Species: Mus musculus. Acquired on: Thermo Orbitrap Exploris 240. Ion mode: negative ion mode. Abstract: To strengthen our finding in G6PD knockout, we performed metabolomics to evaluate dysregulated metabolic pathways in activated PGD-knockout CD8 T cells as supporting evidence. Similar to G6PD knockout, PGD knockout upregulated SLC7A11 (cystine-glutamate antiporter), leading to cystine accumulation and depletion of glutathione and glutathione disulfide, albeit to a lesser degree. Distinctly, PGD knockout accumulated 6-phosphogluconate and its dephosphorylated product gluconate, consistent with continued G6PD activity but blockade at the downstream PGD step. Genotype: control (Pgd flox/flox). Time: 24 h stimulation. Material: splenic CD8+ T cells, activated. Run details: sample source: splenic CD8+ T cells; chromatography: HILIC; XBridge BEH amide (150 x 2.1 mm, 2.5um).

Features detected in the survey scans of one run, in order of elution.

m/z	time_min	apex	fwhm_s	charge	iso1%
250.042	5.46	3.8e4	34	-	-
87.973	5.48	6.2e5	8	-	-
151.981	5.48	7.4e4	72	-	-
173.004	5.50	3.8e4	84	-	-
338.838	5.50	3.6e4	7	-	-
197.973	5.53	2.5e5	7	-	-
265.041	5.53	1.4e5	39	-	-
264.047	5.55	3.8e4	39	-	-
89.970	5.57	7.1e5	8	-	-
204.043	5.57	1.4e5	53	1	8
266.905	5.59	1.4e5	5	-	-
268.902	5.59	7.7e4	5	-	-
263.044	5.62	4.5e5	39	-	-
171.004	5.64	1.5e5	83	-	-
150.056	5.64	8.7e4	60	-	-
168.067	5.66	6.2e5	61	1	8
166.051	5.66	4.5e4	58	-	-
227.067	5.68	1.1e5	40	-	-
249.063	5.68	1.0e5	44	-	-
226.005	5.68	7.8e4	82	-	-
169.007	5.70	1.5e5	83	-	-
123.949	5.75	5.9e5	17	-	-
144.970	5.75	5.5e5	17	-	-
108.920	5.75	3.3e5	17	-	-
173.001	5.77	4.5e4	85	-	-
87.009	5.79	6.5e5	8	-	-
197.973	5.79	5.0e5	16	-	-
125.947	5.86	6.7e5	6	-	-
74.940	5.88	6.2e5	8	-	-
106.923	5.88	3.6e5	24	-	-
127.944	5.88	2.1e5	24	-	-
144.970	5.90	6.2e5	9	-	-
74.940	5.98	6.3e5	10	-	-
89.024	5.98	5.2e5	34	-	-
116.004	6.01	6.3e5	12	-	-
125.946	6.03	7.2e5	10	-	-
123.949	6.03	7.0e5	18	-	-
197.973	6.03	6.5e5	14	-	-
108.920	6.03	4.2e5	17	-	-
106.923	6.03	3.9e5	9	-	-
127.944	6.05	2.4e5	10	-	-
89.025	6.07	5.1e5	5	-	-
74.940	6.13	6.5e5	6	-	-
106.923	6.13	4.0e5	8	-	-
118.005	6.13	5.5e4	49	-	-
89.024	6.15	5.3e5	13	-	-
127.944	6.15	2.6e5	10	-	-
125.900	6.18	8.1e4	8	-	-
116.004	6.20	7.1e5	40	-	-
222.010	6.20	1.3e5	81	-	-
224.008	6.22	1.6e5	82	-	-
108.920	6.26	4.7e5	14	-	-
106.923	6.28	4.8e5	9	-	-
89.024	6.38	5.5e5	7	-	-
127.944	6.43	3.2e5	12	-	-
118.001	6.43	3.1e5	27	-	-
227.691	6.53	4.1e4	20	-	-
108.920	6.55	5.6e5	12	-	-
106.923	6.57	6.1e5	21	-	-
293.176	6.57	4.8e4	33	1	17
72.945	6.57	4.3e4	5	-	-
301.052	6.75	8.7e4	20	-	-
122.976	6.75	4.0e4	36	-	-
277.007	6.77	1.9e5	16	1	6
127.944	6.79	4.6e5	17	-	-
305.097	6.79	7.3e4	11	-	-
265.075	6.81	5.0e5	13	1	7
241.031	6.81	2.9e5	15	1	6
243.046	6.81	3.6e4	13	-	-
333.092	6.84	5.1e5	4	2	27
320.102	6.84	4.7e5	4	2	28
487.151	6.84	1.1e5	5	2	52
160.044	6.84	7.8e4	45	-	-
228.043	6.84	7.5e4	7	-	-
293.646	6.84	4.9e4	4	-	-
321.100	6.84	3.6e4	4	-	-
480.309	6.86	4.0e5	4	1	25
448.306	6.86	3.9e5	4	-	-
435.251	6.86	3.8e5	5	1	21
556.318	6.86	3.7e5	4	1	26
452.278	6.86	3.6e5	3	-	-
641.212	6.86	1.9e5	5	1	38
267.091	6.86	1.8e5	7	-	-
478.294	6.86	1.7e5	3	-	-
599.321	6.86	1.5e5	4	1	34
667.191	6.86	1.2e5	4	1	40
457.236	6.86	1.1e5	4	-	-
436.283	6.86	1.0e5	4	-	-
582.378	6.86	7.0e4	4	-	-
272.124	6.86	6.7e4	4	-	-
483.252	6.86	6.7e4	4	-	-
437.267	6.86	6.4e4	4	-	-
350.117	6.86	5.9e4	4	-	-
508.122	6.86	5.8e4	4	-	-
341.072	6.86	5.2e4	4	-	-
74.025	6.86	4.4e4	7	-	-
459.251	6.86	4.1e4	4	-	-
500.278	6.86	3.9e4	4	-	-
255.114	6.86	3.8e4	4	-	-
169.834	6.88	7.1e5	7	-	-
409.235	6.88	3.0e5	4	1	21
171.832	6.88	3.0e5	5	-	-
134.061	6.88	9.7e4	5	-	-
433.236	6.88	8.0e4	4	-	-
70.948	6.88	6.8e4	5	-	-
407.220	6.88	6.6e4	5	-	-
173.829	6.88	6.2e4	8	-	-
597.306	6.88	6.1e4	4	-	-
137.987	6.88	5.6e4	11	-	-
571.289	6.88	5.0e4	5	-	-
125.948	6.88	4.3e4	9	-	-
543.492	6.88	4.2e4	12	-	-
439.483	6.88	3.8e4	19	-	-
271.041	6.88	3.8e4	6	-	-
623.996	6.88	3.7e4	11	-	-
436.487	6.90	1.2e5	22	-	-
202.079	6.90	1.1e5	25	1	17
158.082	6.90	9.1e4	8	-	-
517.989	6.90	8.4e4	23	-	-
227.692	6.90	8.0e4	16	-	-
458.995	6.90	7.5e4	20	-	-
492.486	6.90	5.3e4	14	-	-
837.341	6.90	5.1e4	14	-	-
596.496	6.90	5.1e4	13	-	-
143.970	6.90	4.8e4	22	-	-
307.974	6.90	4.8e4	26	-	-
87.971	6.90	4.7e4	14	-	-
569.994	6.90	4.2e4	12	-	-
406.989	6.90	3.5e4	23	-	-
176.953	6.92	4.4e5	32	-	-
181.051	6.92	1.6e5	9	1	9
353.986	6.92	1.0e5	19	-	-
233.950	6.92	9.0e4	22	-	-
333.477	6.92	5.4e4	12	-	-
542.494	6.92	4.6e4	12	-	-
249.978	6.92	4.2e4	20	-	-
500.987	6.92	4.1e4	12	-	-
195.970	6.92	4.0e4	20	-	-
194.976	6.92	3.6e4	19	-	-
201.967	6.92	3.6e4	16	-	-
70.948	6.92	3.5e4	16	-	-
677.000	6.92	3.4e4	14	-	-
178.950	6.93	6.1e5	26	-	-
409.985	6.93	3.4e5	25	-	-
488.492	6.93	8.7e4	19	-	-
498.324	6.93	6.5e4	13	-	-
487.493	6.93	5.9e4	16	-	-
176.039	6.93	5.4e4	16	-	-
380.488	6.93	4.9e4	19	-	-
544.491	6.93	4.3e4	11	-	-
836.675	6.93	4.3e4	14	3	94
87.974	6.93	3.7e4	14	-	-
250.977	6.95	7.0e5	22	-	-
246.983	6.95	6.8e5	21	-	-
328.485	6.95	6.2e5	15	-	-
330.482	6.95	5.7e5	15	-	-
356.981	6.95	5.5e5	19	-	-
462.989	6.95	5.1e5	20	1	34
354.984	6.95	4.8e5	19	-	-
299.986	6.95	3.7e5	21	-	-
331.480	6.95	3.5e5	15	-	-
327.486	6.95	3.0e5	15	-	-
305.977	6.95	2.8e5	21	-	-
146.967	6.95	2.4e5	25	-	-
252.974	6.95	2.1e5	22	-	-
358.978	6.95	2.1e5	21	-	-
357.980	6.95	1.8e5	16	-	-
411.982	6.95	1.8e5	23	-	-
300.984	6.95	1.5e5	18	-	-
383.483	6.95	1.4e5	21	-	-
231.953	6.95	1.4e5	21	-	-
275.481	6.95	1.4e5	18	-	-
382.485	6.95	1.3e5	21	-	-
466.983	6.95	1.3e5	20	-	-
276.480	6.95	1.3e5	16	-	-
332.479	6.95	1.3e5	16	-	-
435.488	6.95	1.3e5	19	-	-
515.992	6.95	1.2e5	18	-	-
190.054	6.95	1.2e5	10	-	-
352.987	6.95	1.2e5	22	-	-
146.028	6.95	1.1e5	10	-	-
381.486	6.95	1.1e5	19	-	-
490.489	6.95	1.1e5	16	-	-
304.978	6.95	1.0e5	20	-	-
384.482	6.95	1.0e5	21	-	-
437.485	6.95	9.6e4	18	-	-
499.656	6.95	9.3e4	11	-	-
838.007	6.95	8.8e4	14	1	45
498.990	6.95	8.7e4	11	-	-
229.956	6.95	8.2e4	21	-	-
326.487	6.95	8.2e4	14	-	-
491.487	6.95	8.2e4	15	-	-
516.990	6.95	7.1e4	15	-	-
434.490	6.95	7.0e4	19	-	-
405.991	6.95	7.0e4	21	-	-
500.321	6.95	6.8e4	12	-	-
438.484	6.95	6.7e4	21	-	-
694.668	6.95	6.4e4	12	-	-
836.009	6.95	6.3e4	23	1	64
695.333	6.95	6.1e4	11	-	-
